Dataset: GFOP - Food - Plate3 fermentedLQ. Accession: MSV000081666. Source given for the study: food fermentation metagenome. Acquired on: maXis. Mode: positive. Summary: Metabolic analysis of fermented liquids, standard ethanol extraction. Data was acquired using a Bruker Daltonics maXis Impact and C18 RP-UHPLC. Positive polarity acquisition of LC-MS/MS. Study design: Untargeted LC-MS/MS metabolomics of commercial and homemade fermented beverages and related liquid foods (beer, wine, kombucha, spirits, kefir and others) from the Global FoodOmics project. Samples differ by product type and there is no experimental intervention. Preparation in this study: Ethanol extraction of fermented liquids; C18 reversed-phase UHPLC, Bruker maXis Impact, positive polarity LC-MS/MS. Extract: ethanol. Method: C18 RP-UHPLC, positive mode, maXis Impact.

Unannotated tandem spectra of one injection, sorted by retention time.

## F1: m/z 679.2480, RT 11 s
365.1359	100
337.1042	61
366.1389	38
338.1104	16
622.0225	7
367.1481	4

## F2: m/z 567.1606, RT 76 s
233.0334	100
391.0902	95
251.0444	91
349.0807	60
347.0982	59
293.0521	54
329.0898	50
275.0442	45
231.0545	33
331.0744	25

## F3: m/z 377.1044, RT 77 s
199.0577	100
165.0544	16
259.1115	12
200.0604	12
233.1330	11
120.0804	6
317.1013	6
123.0461	5
241.1024	4
207.0642	4

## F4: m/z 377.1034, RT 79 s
199.0565	100
165.0542	36
259.1140	21
120.0813	18
233.1294	14
200.0617	14
123.0433	13
149.0591	12
317.0967	9
207.0660	8

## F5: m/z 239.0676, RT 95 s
147.0121	100
193.0023	97
101.0236	96
115.0144	89
174.9915	88
221.0330	79
156.0179	72
156.9805	65
203.0228	65
106.0103	65

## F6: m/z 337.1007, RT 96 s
191.0294	100
209.0393	45
181.0092	31
101.0237	31
153.0157	15
192.0323	9
207.0810	9
165.0520	9
151.0163	8
181.0432	6

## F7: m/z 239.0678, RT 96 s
147.0115	100
193.0017	88
174.9915	88
101.0238	86
221.0336	82
115.0149	76
156.0178	71
106.0108	65
156.9808	64
121.0162	54

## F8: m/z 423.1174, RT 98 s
221.0336	100
277.0591	81
203.0229	57
239.0441	21
185.0121	20
249.0289	11
331.0698	9
278.0620	7
174.9926	6
149.0122	6

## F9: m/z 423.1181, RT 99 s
221.0332	100
277.0600	86
203.0232	53
185.0131	23
239.0435	18
249.0282	12
222.0376	11
149.0112	10
278.0652	8
331.0704	8

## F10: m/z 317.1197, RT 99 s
149.0596	100
169.0467	38
105.0341	36
165.0551	13
150.0626	12
317.1202	7
147.0448	5
185.0436	5
221.0329	2
149.0282	2

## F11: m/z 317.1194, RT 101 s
149.0603	100
105.0347	35
169.0474	20
165.0547	11
150.0638	10
147.0429	7
317.1229	4
123.0448	4
106.0376	3
155.0695	3

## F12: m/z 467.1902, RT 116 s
467.1894	100
243.0836	11
244.0845	11
303.0471	9
449.1782	6
259.0553	5
203.0250	4
339.1113	4
139.0387	4
262.1268	3

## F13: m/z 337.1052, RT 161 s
337.1054	100
181.0504	23
120.0808	15
136.0783	13
140.0482	8
131.0014	8
271.0250	8
303.0666	6
291.0397	6
166.9770	6

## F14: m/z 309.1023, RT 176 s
147.0439	100
119.0498	26
148.0487	16
91.0555	6
85.0294	6
147.0020	4

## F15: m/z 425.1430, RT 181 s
425.1414	100
213.1249	20
221.0348	9
186.1238	8
130.9984	6
147.0459	6
116.0698	5
277.0561	4

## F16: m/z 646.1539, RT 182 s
337.1051	100
173.0914	58
543.0909	16
264.0334	16
386.0500	13
236.0372	11
158.0822	10
192.9960	10
646.1451	10
174.0938	9

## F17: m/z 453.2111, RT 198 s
453.2091	100
191.0332	19
244.1194	10
291.1571	8
435.2027	8
165.0574	8
137.0245	7
147.0399	6
163.0368	6
262.1373	6

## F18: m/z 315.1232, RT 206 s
149.0596	100
105.0339	28
157.1326	15
86.0971	13
150.0632	10
165.0537	7
106.0376	3
123.0450	3

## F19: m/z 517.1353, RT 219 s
355.0815	100
133.1007	25
356.0859	20
173.1307	8
191.1440	8
317.0684	7
248.1121	6
134.1028	4
85.0309	3
209.1569	3

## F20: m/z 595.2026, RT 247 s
265.1069	100
251.0928	20
181.0492	19
266.1151	16
331.0795	12
207.0662	9
307.1167	8
595.2042	7
179.0694	6
303.0863	5

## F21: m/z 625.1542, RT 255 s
622.0284	100
623.0317	20
540.0059	10
558.0176	4
477.9886	4
475.9950	2

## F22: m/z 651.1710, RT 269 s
447.1078	100
448.1122	28
337.1053	16
651.1667	5
449.1154	4
338.1089	3

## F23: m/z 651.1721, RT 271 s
337.1046	100
447.1081	76
338.1081	26
448.1106	19
147.0431	13
449.1197	4
353.0706	2
339.1124	2
165.0552	2
291.0813	2

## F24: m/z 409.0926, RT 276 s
409.0921	100
393.0598	48
394.0670	19
348.0601	16
365.0671	7
364.0575	6
395.0638	4
379.0509	4
366.0724	3
351.0464	3

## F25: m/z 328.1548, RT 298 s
167.0688	100
149.0598	49
105.0339	17
149.0124	7

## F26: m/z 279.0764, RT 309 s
205.0760	100
233.0699	63
251.0803	31
206.0806	15
234.0732	11
279.0779	5
221.0326	4
149.0133	2
252.0835	2

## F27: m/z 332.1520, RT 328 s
149.0598	100
105.0340	22
150.0644	10
149.0135	2

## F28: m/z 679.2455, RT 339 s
365.1359	100
337.1056	49
366.1415	19
338.1059	15
622.0296	5

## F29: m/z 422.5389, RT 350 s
131.0014	100
149.0131	46
167.0222	29
221.0258	22
112.9932	16

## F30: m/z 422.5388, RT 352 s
149.0122	100
167.0249	91
130.9992	58
393.9678	25

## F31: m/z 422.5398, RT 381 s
131.0008	100
149.0132	92
167.0222	36
119.0036	21
180.9908	19

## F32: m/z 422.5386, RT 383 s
149.0148	100
131.0004	91
112.9914	22
331.9517	17
167.0227	17
98.9760	13
100.9719	12

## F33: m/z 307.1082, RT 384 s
233.0703	100
205.0762	86
251.0811	49
234.0718	17
279.0781	14
206.0786	13
252.0829	11
131.0023	4
261.0681	3

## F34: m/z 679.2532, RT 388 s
365.1366	100
337.1066	46
366.1422	15
338.1096	7

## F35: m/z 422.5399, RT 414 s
149.0124	100
131.0003	96
167.0235	45
132.0060	16

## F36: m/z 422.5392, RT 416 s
131.0006	100
149.0126	85
167.0232	58
151.0070	14

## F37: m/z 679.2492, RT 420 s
365.1370	100
337.1044	66
366.1391	24
338.1122	12
367.1409	4
363.2171	4

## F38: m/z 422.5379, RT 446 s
149.0127	100
131.0012	70
167.0200	27
180.9904	19
112.9933	13

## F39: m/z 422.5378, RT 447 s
131.0021	100
149.0141	62
167.0223	44
180.9900	19
393.9681	14

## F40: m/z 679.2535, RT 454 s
365.1375	100
337.1054	49
366.1389	25
338.1070	10
367.1438	5
365.2664	5
622.0311	3

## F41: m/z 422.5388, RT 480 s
131.0037	100
149.0117	90
167.0214	34
413.9647	29
415.9745	28

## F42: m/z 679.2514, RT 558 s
365.1355	100
337.1038	42
366.1381	18
338.1138	12

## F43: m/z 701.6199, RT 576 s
384.3269	100
401.3532	53
665.5947	36
385.3316	33
666.6017	17
698.9695	14
699.4760	13
698.4610	13
355.3007	11
699.9810	10

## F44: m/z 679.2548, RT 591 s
365.1367	100
337.1064	53
366.1407	20
338.1107	9
367.1431	4

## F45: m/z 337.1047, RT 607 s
337.1032	100

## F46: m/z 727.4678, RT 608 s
727.4724	100
337.1056	25
599.5071	5
365.1311	5
533.3340	5

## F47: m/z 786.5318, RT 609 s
786.5371	100
337.1038	19
365.1369	11
184.0727	11
365.1004	6
621.4196	5
505.3351	4

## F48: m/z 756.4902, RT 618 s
756.4907	100
337.1062	13
184.0710	8
533.3345	6
365.1382	5

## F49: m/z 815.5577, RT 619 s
815.5597	100
337.1043	38
338.1112	8
447.2939	4
621.4236	4

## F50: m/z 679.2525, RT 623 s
365.1363	100
337.1058	69
366.1380	33
338.1083	11
677.4208	5
367.1357	3
203.0519	2

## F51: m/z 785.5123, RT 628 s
785.5123	100
184.0744	13
337.1058	13
475.2886	6
87.0459	6
284.8126	5

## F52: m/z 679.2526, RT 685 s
365.1358	100
337.1043	46
366.1413	19
338.1065	8
677.4161	3

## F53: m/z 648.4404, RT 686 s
337.1046	100
648.4394	27
338.1089	13

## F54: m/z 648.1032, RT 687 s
337.1045	100
648.1022	35
338.1064	12
339.1112	2

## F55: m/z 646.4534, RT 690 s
337.1057	100
447.2977	3
338.1033	3
475.2897	2
632.0784	2
525.8594	2
157.1078	2

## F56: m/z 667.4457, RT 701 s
667.4454	100
337.1013	7
651.4355	6
652.1070	6
438.2907	5
651.7689	4
135.0008	4
496.3453	3
510.3259	3
394.2414	3

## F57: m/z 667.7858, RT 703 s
667.7869	100
651.4318	6
337.1027	4
481.3025	3
652.0926	3
423.7637	3
438.2841	3
365.1299	3
533.3364	2

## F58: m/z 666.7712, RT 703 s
666.7706	100
651.4328	8
475.2917	6
417.2431	6
481.3036	5
525.3456	5
563.3752	5
409.7665	5
481.8065	5
365.1318	4

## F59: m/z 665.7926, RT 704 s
337.1073	100
365.1373	68
651.4242	51
447.2925	36
394.2438	35
651.7706	34
591.3689	31
226.9488	30
409.2642	30
438.2835	30

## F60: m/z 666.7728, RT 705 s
666.7715	100
337.1028	12
365.1365	7
496.8302	7
365.1009	7
651.4427	7
447.2838	6
331.2054	6
622.4342	6

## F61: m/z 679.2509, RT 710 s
365.1368	100
337.1048	43
607.3906	31
551.3297	23
366.1403	22
495.2645	22
663.4539	15
552.3289	11
664.4608	11
338.1103	9

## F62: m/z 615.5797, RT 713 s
615.5798	100
337.1072	5

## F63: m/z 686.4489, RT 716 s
686.4498	100
475.2854	4
452.2885	4
533.3309	4
337.1045	4
481.3055	3
510.3214	3
394.7413	3
670.7874	3
671.1192	3

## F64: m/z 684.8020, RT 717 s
337.1043	100
365.1407	84
366.1405	73
671.1150	61
367.1391	53
539.3479	36
591.3751	36
475.2911	31
452.2878	30
409.7681	30

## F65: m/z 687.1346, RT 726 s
687.1339	100
685.4443	24
496.3308	8
409.2722	6

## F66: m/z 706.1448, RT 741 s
365.1362	100
706.1448	62
366.1396	19
337.1066	7
226.9464	6
690.1179	4
371.2297	4

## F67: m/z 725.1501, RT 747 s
725.1446	100
337.1033	10
685.4381	9
709.8159	7
706.1570	6
686.4394	6
394.2500	6
649.4158	6
710.4735	5

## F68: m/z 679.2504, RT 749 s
365.1362	100
337.1050	51
366.1387	21
338.1078	10
677.4034	3
135.0024	2

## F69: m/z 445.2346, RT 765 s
443.3336	100
445.2350	21
315.0919	8
337.1023	7
179.0696	7
259.0321	6
389.1667	6
132.9893	6

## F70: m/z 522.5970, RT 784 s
522.5986	100
337.1071	4
158.9632	3

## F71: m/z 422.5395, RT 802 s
149.0129	100
131.0018	73
167.0241	50
393.9722	24
331.9479	18
132.0058	18
112.9861	15

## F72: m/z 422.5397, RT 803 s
131.0030	100
149.0114	82
167.0229	38
331.9563	16
98.9768	15
413.9678	13
134.9981	13
180.9929	12
